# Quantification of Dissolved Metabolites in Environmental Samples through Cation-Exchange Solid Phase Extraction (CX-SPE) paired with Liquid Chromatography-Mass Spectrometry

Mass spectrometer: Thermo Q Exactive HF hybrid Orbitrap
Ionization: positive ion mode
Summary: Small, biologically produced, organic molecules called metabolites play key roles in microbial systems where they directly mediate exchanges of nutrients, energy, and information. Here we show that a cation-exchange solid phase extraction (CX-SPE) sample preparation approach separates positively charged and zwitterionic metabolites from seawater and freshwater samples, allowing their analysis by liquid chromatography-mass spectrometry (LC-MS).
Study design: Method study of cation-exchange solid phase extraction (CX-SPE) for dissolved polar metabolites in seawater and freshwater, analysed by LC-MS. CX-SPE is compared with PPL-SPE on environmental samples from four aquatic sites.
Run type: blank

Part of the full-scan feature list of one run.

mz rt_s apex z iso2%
91.055 2 1.0e6 - -
83.086 2 3.9e5 - -
159.011 2 2.5e5 - -
149.045 2 2.2e5 - -
136.022 2 2.0e5 - -
81.070 2 1.9e5 - -
119.086 2 1.8e5 - -
105.070 2 1.5e5 - -
214.089 3 4.0e8 1 5
158.027 3 4.9e7 1 4
141.000 3 1.3e7 1 4
77.039 3 6.1e6 1 -
95.050 3 2.2e6 - -
219.047 3 1.7e6 1 -
228.069 3 1.7e6 1 -
102.092 3 1.0e6 - -
170.027 3 7.9e5 - -
210.058 3 5.9e5 - -
71.050 3 4.7e5 - -
214.903 3 4.1e5 - -
213.280 3 4.0e5 - -
228.105 3 2.6e5 - -
245.071 3 2.6e5 - -
208.042 3 2.5e5 - -
226.053 3 1.8e5 - -
60.045 4 1.0e7 1 -
83.061 4 4.4e6 - -
212.074 4 3.1e6 1 -
99.056 4 3.0e6 - -
231.116 4 2.5e6 1 -
74.061 4 2.1e6 - -
71.061 4 8.8e5 - -
72.045 4 8.0e5 - -
112.063 4 4.5e5 - -
230.085 4 2.4e5 - -
76.040 4 2.2e5 - -
101.035 4 1.5e5 - -
184.042 4 1.5e5 - -
84.056 5 2.8e7 - -
85.040 5 2.3e7 - -
